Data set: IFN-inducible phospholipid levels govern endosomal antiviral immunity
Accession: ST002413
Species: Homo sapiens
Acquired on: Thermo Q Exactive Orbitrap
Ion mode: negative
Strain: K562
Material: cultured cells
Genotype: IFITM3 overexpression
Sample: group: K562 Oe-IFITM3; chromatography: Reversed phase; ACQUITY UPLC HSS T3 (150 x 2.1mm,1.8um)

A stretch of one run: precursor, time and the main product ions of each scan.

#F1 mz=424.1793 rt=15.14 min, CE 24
mz;I
52.9453;9
61.9869;37
83.0486;16
92.0741;15
265.7207;17
299.7041;14
339.2006;100
340.2042;28
341.2045;13

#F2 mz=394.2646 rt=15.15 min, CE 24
mz;I
59.0126;100
61.9869;25
79.0130;6
107.9824;7
311.1693;78
312.1751;9
325.1847;78
326.1888;21

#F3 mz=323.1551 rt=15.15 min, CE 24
mz;I
53.0265;20
66.9299;17
87.8836;21
176.1353;21
191.0564;35
223.8690;21
255.2339;43
323.1579;100

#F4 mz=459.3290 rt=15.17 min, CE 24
mz;I
51.0354;2
51.0374;4
61.9869;3
63.9514;2
92.0739;6
188.0764;2
274.9523;2
298.2563;2
398.0000;3
434.6595;3
459.3282;100

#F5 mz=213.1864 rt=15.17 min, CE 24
mz;I
59.0126;24
61.9870;68
124.9575;19
128.0344;12
168.9887;16
180.0324;10
213.1856;100

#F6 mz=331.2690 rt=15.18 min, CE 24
mz;I
55.0856;15
61.9869;23
63.0156;14
109.8905;18
112.9845;100
127.0002;34
136.9624;21
331.2682;90

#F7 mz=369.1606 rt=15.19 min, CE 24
mz;I
57.9634;31
61.9869;100
99.8917;43
304.8632;45
311.1693;84
318.8230;40
333.2116;44
367.3596;39

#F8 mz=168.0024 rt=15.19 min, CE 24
mz;I
54.0518;6
59.0124;24
61.9871;84
76.9568;6
83.0238;100
92.0347;8
92.0740;14
122.0557;7
125.0963;12

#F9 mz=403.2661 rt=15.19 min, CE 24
mz;I
61.9869;24
87.9475;11
92.0751;36
138.8433;13
228.8630;13
269.0338;39
270.0364;13
367.3256;13
403.2652;100

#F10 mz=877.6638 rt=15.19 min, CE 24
mz;I
61.9870;100
102.1415;25
109.8427;19
115.9194;28
124.8631;23
136.1714;22
373.0472;24
538.5810;36
699.5674;48
700.5623;33
801.6788;38

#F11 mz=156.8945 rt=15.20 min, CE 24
mz;I
57.9743;9
59.0124;11
61.9869;4
75.0074;4
89.0231;31
92.0739;4
98.9380;34
100.9322;8
112.8828;3
113.0959;3
113.9252;100
115.9196;26
116.0714;3
139.0762;4
154.9460;4
156.8942;20

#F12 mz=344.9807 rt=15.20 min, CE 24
mz;I
64.0156;17
94.8937;18
106.0048;21
112.9844;98
115.1202;20
127.0001;100
146.1881;20
317.9932;21

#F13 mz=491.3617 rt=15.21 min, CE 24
mz;I
61.9871;100
92.0715;70
92.0764;69
118.1529;68
154.0632;79
207.2412;67

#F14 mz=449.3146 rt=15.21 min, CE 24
mz;I
52.3603;51
68.3178;54
71.5356;51
92.0759;100
122.6968;65
336.2202;65
347.7119;79

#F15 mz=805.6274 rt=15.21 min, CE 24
mz;I
117.9048;9
134.1076;8
255.2354;19
281.2499;30
452.9053;11
483.4612;11
553.7803;9
627.5203;100
628.5247;33
759.6182;33
760.6166;24

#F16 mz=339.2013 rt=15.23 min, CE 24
mz;I
61.9869;5
135.1672;2
222.0412;2
255.2334;4
306.7004;2
339.2005;100

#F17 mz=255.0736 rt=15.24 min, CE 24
mz;I
75.9551;18
95.9931;18
253.2183;100

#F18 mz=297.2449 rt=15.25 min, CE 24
mz;I
61.9871;23
62.0193;19
149.8762;22
297.2453;100

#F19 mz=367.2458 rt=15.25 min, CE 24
mz;I
61.9870;100
283.2645;59
284.2690;49

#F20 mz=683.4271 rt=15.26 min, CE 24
mz;I
92.0748;92
115.0625;26
115.9200;34
124.0969;24
126.1695;23
132.0688;24
244.1997;25
306.9117;26
407.9941;36
505.3231;100
506.3224;34
577.6772;28
637.4201;37

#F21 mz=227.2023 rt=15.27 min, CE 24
mz;I
59.0124;20
61.9870;18
90.9427;5
100.9326;12
108.1003;4
115.9198;23
172.1390;5
182.9640;7
227.2019;100

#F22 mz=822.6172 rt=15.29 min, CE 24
mz;I
61.9870;100
66.0148;10
92.0730;27
141.0641;9
628.5347;15
703.3896;11
802.0516;14

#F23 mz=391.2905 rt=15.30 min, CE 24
mz;I
59.0125;100
92.0717;4

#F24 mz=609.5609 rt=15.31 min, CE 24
mz;I
70.1018;37
87.0004;43
92.0727;100
92.0777;52
513.9189;52

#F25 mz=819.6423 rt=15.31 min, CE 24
mz;I
70.0115;25
92.0712;28
92.0764;73
176.1143;28
262.8392;24
281.2477;34
286.9604;24
289.7471;26
300.7045;33
310.3573;23
389.8653;25
405.0223;26
466.7057;24
505.9299;27
627.5220;100
628.5207;42
646.7745;25
759.6105;37

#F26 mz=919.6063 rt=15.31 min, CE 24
mz;I
92.0746;17
100.9323;45
115.9196;81
121.9104;16
134.9500;17
158.9746;100
180.0931;19
338.0338;16
351.8248;18
741.6010;40

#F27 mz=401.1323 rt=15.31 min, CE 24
mz;I
59.0125;63
92.0752;63
93.8780;23
112.9845;100
127.0009;35
132.1207;22
175.9073;26
213.9373;25
269.0346;73
341.1089;40
363.6832;30

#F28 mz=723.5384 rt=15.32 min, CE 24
mz;I
92.0770;16
100.9324;19
115.9196;100
126.9999;20
158.9752;82
283.2641;22

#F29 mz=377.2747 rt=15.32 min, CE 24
mz;I
59.0125;36
96.0802;33
138.8596;32
140.1256;36
186.8179;42
201.0262;45
202.9880;100
212.9015;77
213.8987;74

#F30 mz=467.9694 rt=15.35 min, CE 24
mz;I
59.0129;82
66.9101;85
69.0600;82
140.1648;91
144.8410;89
193.9906;94
337.9580;100

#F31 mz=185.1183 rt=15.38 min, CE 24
mz;I
59.0123;13
96.9684;15
135.9443;40
141.0911;19
156.8946;42
164.9865;16
182.8592;100
185.1183;54

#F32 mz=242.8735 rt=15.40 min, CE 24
mz;I
222.8604;7
224.8620;5
240.8710;100
241.2170;9
242.8730;88

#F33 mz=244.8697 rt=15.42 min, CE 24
mz;I
164.8949;5
224.8625;5
242.8729;100
244.8688;18

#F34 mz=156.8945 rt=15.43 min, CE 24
mz;I
59.0126;9
76.9567;1
78.9577;9
96.9683;3
97.0026;1
113.0965;2
113.9250;2
114.9329;2
115.9191;1
139.0757;2
139.8906;2
154.9467;2
156.8942;100

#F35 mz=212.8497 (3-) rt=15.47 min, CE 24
mz;I
177.8803;4
178.8581;30
179.8588;40
180.8588;100
181.8571;14
212.8490;7

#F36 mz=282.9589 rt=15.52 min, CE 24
mz;I
59.0123;17
78.9576;32
95.0406;10
200.9547;100
281.2488;87

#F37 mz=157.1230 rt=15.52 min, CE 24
mz;I
59.0125;60
70.9366;6
78.9578;19
87.9405;6
96.9682;12
100.9325;16
109.0963;7
113.0960;19
113.9252;10
115.9197;46
116.9274;18
139.0755;12
157.1227;100

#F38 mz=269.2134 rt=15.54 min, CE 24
mz;I
59.0125;8
186.9388;4
218.8600;4
219.8614;4
234.8724;4
235.8722;4
236.8705;63
237.8716;100
238.8702;59

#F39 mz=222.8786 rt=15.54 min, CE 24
mz;I
120.3560;13
138.2988;12
141.0157;40
144.8964;18
146.8973;52
150.6349;13
153.5155;12
159.8846;18
160.8920;28
161.8842;66
162.8931;100
188.8868;18
189.8883;25
190.8881;80

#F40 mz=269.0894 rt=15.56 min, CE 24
mz;I
59.0126;11
234.8723;22
235.8716;4
236.8705;56
237.8716;100
238.8704;22

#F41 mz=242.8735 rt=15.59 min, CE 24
mz;I
222.8605;5
224.8625;7
240.8710;100
241.1810;8
241.2179;41
242.8731;93

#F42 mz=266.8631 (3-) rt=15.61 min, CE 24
mz;I
133.8929;3
143.1059;3
166.9746;13
216.8635;3
234.8724;100
235.8740;4
252.3877;3
300.2101;4
349.6541;4
382.8517;3
701.1674;4

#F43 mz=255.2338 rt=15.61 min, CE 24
mz;I
253.2183;2
255.2335;100

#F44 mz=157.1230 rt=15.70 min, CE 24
mz;I
59.0126;32
67.9946;4
77.0664;6
78.9576;8
96.9684;10
100.9324;20
111.0797;7
113.0962;13
113.9255;14
115.9196;67
139.0759;8
157.1225;100

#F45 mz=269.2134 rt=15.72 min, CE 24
mz;I
59.0126;75
114.0989;9
120.1541;9
124.0084;7
186.9384;10
200.9558;9
225.9267;9
232.1824;8
236.8704;53
237.8714;100
238.8700;45
267.2335;10
269.2161;66

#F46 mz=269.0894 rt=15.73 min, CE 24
mz;I
59.0125;66
120.9854;7
186.9386;10
200.9527;8
205.0301;9
209.0693;8
234.8727;24
236.8699;41
237.8717;100
238.1511;7
238.8702;22
267.2346;13

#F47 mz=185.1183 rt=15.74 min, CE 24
mz;I
96.9684;20
122.0777;17
140.8990;40
141.0914;21
141.1277;20
156.8946;66
182.8585;30
183.1023;17
185.1179;100

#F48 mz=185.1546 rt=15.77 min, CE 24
mz;I
68.9353;15
78.9575;19
96.9687;16
140.0716;16
140.8993;36
141.0910;22
156.8938;30
182.8589;16
183.1019;19
185.1543;100

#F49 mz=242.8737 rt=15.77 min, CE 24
mz;I
59.0124;8
60.0064;5
78.9578;9
115.9199;10
231.0814;8
240.8705;68
241.1806;13
241.2177;100
242.8732;65

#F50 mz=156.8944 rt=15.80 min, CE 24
mz;I
59.0125;40
78.9578;14
96.9681;15
111.0804;9
113.0599;7
113.0962;22
113.9250;10
115.9194;7
139.0755;11
156.8940;100

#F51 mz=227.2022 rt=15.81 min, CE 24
mz;I
71.0131;3
227.2020;100

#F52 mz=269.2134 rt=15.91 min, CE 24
mz;I
59.0126;100
231.9406;10
236.8697;26
237.8717;60
238.8705;16
269.2161;65

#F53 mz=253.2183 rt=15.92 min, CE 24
mz;I
52.2618;11
54.8694;10
67.1484;13
88.5493;14
96.2762;15
105.0372;13
118.7159;14
188.5081;15
188.5277;13
253.2184;100

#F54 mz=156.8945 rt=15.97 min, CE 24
mz;I
58.0283;6
59.0126;45
78.9577;10
82.1090;8
83.0493;8
96.9684;15
111.0801;9
113.0960;24
113.9252;12
119.1463;6
139.0760;12
156.8944;100

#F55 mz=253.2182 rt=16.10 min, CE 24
mz;I
53.9466;11
66.9660;14
78.9189;11
82.0457;12
82.0508;12
200.1397;14
235.2035;15
253.2184;100

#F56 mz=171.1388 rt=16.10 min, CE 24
mz;I
54.9945;12
64.0813;12
70.9018;11
81.0140;12
83.0236;12
89.0230;32
125.0966;16
127.1118;59
134.0275;13
153.0932;14
171.1380;100

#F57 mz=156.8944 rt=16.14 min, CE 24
mz;I
57.0330;12
58.0283;18
59.0127;76
61.9870;11
69.9040;11
95.0492;12
96.9684;26
111.0807;17
113.0593;12
113.0960;34
113.9252;26
139.0752;12
155.1086;13
156.8943;100

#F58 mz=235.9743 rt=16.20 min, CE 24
mz;I
59.0125;100
59.9836;5
212.8471;6
227.0670;6

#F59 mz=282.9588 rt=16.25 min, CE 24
mz;I
59.0123;17
71.0419;13
78.9577;24
78.9748;14
89.8870;12
200.9549;100
224.9273;14
231.1030;20
281.2489;96

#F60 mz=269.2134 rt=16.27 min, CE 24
mz;I
59.0125;100
179.0078;11
237.8712;15
267.2327;23
269.2159;88

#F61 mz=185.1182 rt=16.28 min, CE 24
mz;I
50.0350;21
75.0002;18
101.0560;16
101.9132;22
115.9201;19
183.1395;24
185.1183;100

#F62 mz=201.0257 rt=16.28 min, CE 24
mz;I
56.9381;7
59.0126;100
78.9577;22
116.9274;37
156.8941;12
158.8921;18
159.8929;25
199.1344;23
199.1702;63
201.0250;18

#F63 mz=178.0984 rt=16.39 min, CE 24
mz;I
59.0126;44
65.0864;7
78.9577;23
96.9684;100
120.0556;15
178.0982;32

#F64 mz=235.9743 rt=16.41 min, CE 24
mz;I
59.0125;100
83.0040;3
116.9278;5
130.8802;3
137.0495;3
191.9843;6
208.1047;4

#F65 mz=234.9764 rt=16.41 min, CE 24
mz;I
55.7300;3
59.0125;100
66.6613;3
117.1482;3
133.4103;3
191.9845;6

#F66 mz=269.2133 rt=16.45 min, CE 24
mz;I
59.0125;100
78.9578;12
178.8013;15
267.2343;19
269.2132;87

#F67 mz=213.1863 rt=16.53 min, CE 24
mz;I
59.0124;5
78.9575;8
88.0321;5
104.1244;5
109.1180;5
161.8905;5
168.9210;10
168.9886;7
179.8579;11
180.8581;21
213.1856;100

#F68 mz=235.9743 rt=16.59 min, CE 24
mz;I
59.0125;100
191.9838;7

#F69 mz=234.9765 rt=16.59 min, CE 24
mz;I
59.0125;100
191.9838;9
207.9522;5

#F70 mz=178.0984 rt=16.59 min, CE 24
mz;I
59.0125;88
78.9576;17
91.9199;16
92.9278;14
96.9684;100
112.8919;8
120.0555;17
130.9462;8
178.0984;28

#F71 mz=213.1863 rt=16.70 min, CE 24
mz;I
59.0125;9
70.9768;5
78.9574;9
92.0746;6
168.9217;7
168.9892;7
180.8588;21
180.9630;5
182.8562;6
199.9278;6
211.1702;7
213.1860;100

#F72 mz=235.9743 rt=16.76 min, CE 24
mz;I
59.0125;100
191.9836;6
207.9525;4

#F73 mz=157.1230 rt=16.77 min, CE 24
mz;I
59.0125;19
96.9681;5
97.0641;4
100.9325;8
113.0961;8
113.9251;10
115.9197;30
116.9274;5
130.0397;4
139.0759;5
157.1227;100

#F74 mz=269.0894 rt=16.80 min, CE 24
mz;I
59.0126;100
70.9592;12
183.8026;20
